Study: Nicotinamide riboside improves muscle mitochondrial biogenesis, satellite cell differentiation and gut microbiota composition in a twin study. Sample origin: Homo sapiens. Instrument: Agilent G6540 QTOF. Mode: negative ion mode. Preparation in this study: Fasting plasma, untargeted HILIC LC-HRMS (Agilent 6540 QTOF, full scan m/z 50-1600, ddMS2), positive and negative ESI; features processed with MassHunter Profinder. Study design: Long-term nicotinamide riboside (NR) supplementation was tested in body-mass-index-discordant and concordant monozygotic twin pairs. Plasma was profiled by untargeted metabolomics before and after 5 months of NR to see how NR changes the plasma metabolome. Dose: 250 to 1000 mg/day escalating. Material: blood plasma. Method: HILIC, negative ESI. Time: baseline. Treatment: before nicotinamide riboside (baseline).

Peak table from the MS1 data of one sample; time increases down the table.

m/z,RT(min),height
997.007,11.85,9.8e2
823.009,11.86,1.0e3
983.009,11.86,1.0e3
334.993,11.87,1.6e3
488.999,11.87,1.5e3
759.006,11.87,1.5e3
675.005,11.87,1.4e3
258.997,11.87,1.3e3
963.010,11.87,9.7e2
829.004,11.88,1.3e3
206.989,11.88,9.8e2
338.998,11.89,1.6e3
284.998,11.89,1.5e3
848.997,11.89,1.2e3
923.003,11.89,1.2e3
1109.008,11.89,1.0e3
634.994,11.90,1.3e3
1051.005,11.90,1.1e3
817.003,11.91,1.3e3
236.981,11.91,1.3e3
935.009,11.91,1.2e3
278.989,11.91,1.1e3
293.176,11.91,1.1e3
281.004,11.92,1.0e3
446.994,11.93,1.6e3
737.002,11.93,1.6e3
923.015,11.93,1.1e3
957.010,11.93,9.9e2
274.989,11.94,1.6e3
542.994,11.94,1.4e3
852.999,11.94,1.1e3
961.002,11.94,1.0e3
771.004,11.95,1.4e3
703.001,11.95,1.4e3
362.990,11.95,1.4e3
857.003,11.95,1.4e3
835.009,11.95,1.1e3
977.010,11.95,1.1e3
1017.008,11.95,1.0e3
520.993,11.96,1.5e3
689.002,11.96,1.4e3
787.001,11.96,1.4e3
286.985,11.96,1.3e3
931.006,11.96,1.1e3
462.999,11.97,1.5e3
304.996,11.97,1.4e3
941.005,11.97,1.0e3
254.992,11.97,9.8e2
312.990,11.99,1.5e3
777.008,11.99,1.3e3
899.006,11.99,1.2e3
252.984,11.99,9.8e2
917.007,11.99,9.7e2
1001.006,11.99,9.6e2
426.994,12.00,1.5e3
885.004,12.00,1.2e3
252.991,12.00,9.7e2
661.000,12.01,1.6e3
762.996,12.01,1.2e3
248.997,12.01,1.2e3
272.995,12.01,1.1e3
1013.006,12.01,1.1e3
556.995,12.02,1.6e3
754.993,12.02,1.2e3
673.007,12.03,1.5e3
430.993,12.03,1.5e3
755.004,12.03,1.3e3
691.002,12.04,1.5e3
282.996,12.04,1.4e3
526.995,12.05,1.5e3
444.995,12.05,1.4e3
542.999,12.05,1.4e3
599.003,12.05,1.4e3
919.000,12.05,1.3e3
302.990,12.06,1.5e3
897.005,12.07,1.2e3
266.990,12.07,1.1e3
694.996,12.08,1.6e3
364.992,12.08,1.5e3
362.997,12.08,1.3e3
867.009,12.08,9.8e2
588.997,12.09,1.6e3
893.004,12.09,1.2e3
224.997,12.09,1.1e3
612.996,12.10,1.6e3
236.982,12.10,1.2e3
364.987,12.10,1.1e3
977.000,12.10,1.0e3
620.997,12.11,1.6e3
552.999,12.11,1.6e3
502.997,12.11,1.5e3
386.996,12.11,1.4e3
259.001,12.11,1.4e3
746.994,12.11,1.3e3
641.002,12.11,1.1e3
845.006,12.11,1.1e3
907.005,12.11,1.0e3
280.988,12.12,1.6e3
330.993,12.12,1.3e3
700.998,12.13,1.4e3
320.992,12.13,1.4e3
280.993,12.13,1.2e3
937.009,12.13,1.1e3
1007.007,12.13,1.1e3
835.003,12.14,1.2e3
288.994,12.14,1.2e3
867.001,12.14,1.1e3
985.008,12.14,1.0e3
212.993,12.14,1.0e3
338.996,12.15,1.4e3
865.007,12.15,1.2e3
955.017,12.15,1.1e3
971.007,12.15,1.0e3
380.996,12.16,1.4e3
542.993,12.16,1.4e3
328.995,12.16,1.2e3
310.995,12.17,1.6e3
557.001,12.17,1.4e3
881.008,12.17,1.1e3
877.006,12.18,1.4e3
320.997,12.19,1.5e3
454.993,12.19,1.5e3
362.992,12.19,1.1e3
266.990,12.19,1.0e3
182.990,12.19,1.0e3
591.001,12.20,1.5e3
574.998,12.20,1.5e3
298.994,12.20,1.4e3
246.988,12.20,1.1e3
747.006,12.21,1.0e3
656.999,12.22,1.6e3
382.998,12.22,1.5e3
613.002,12.22,1.5e3
668.998,12.23,1.5e3
310.990,12.23,9.7e2
360.996,12.24,1.3e3
812.999,12.24,1.3e3
849.006,12.24,1.1e3
859.007,12.24,1.0e3
767.003,12.25,1.3e3
252.976,12.25,1.0e3
691.000,12.26,1.5e3
282.993,12.26,1.0e3
576.993,12.28,1.5e3
284.993,12.28,9.9e2
322.990,12.29,1.5e3
651.005,12.29,1.3e3
927.012,12.29,1.0e3
995.003,12.29,1.0e3
556.999,12.30,1.3e3
861.011,12.31,9.7e2
665.001,12.32,1.5e3
621.002,12.32,1.3e3
364.993,12.33,1.6e3
230.986,12.33,1.6e3
667.002,12.33,1.4e3
807.002,12.33,1.3e3
849.004,12.33,1.1e3
310.995,12.33,1.1e3
328.995,12.34,1.0e3
644.992,12.35,1.4e3
380.997,12.35,1.4e3
392.987,12.36,1.6e3
330.994,12.36,1.4e3
262.995,12.36,1.4e3
543.000,12.36,1.4e3
937.001,12.36,1.2e3
725.001,12.37,1.6e3
224.997,12.37,9.9e2
336.994,12.38,1.4e3
284.997,12.38,1.3e3
844.998,12.38,1.1e3
985.017,12.38,1.0e3
793.009,12.38,9.7e2
236.984,12.39,1.2e3
280.990,12.41,1.2e3
917.002,12.42,9.7e2
504.992,12.43,1.6e3
767.005,12.43,1.0e3
236.995,12.44,9.7e2
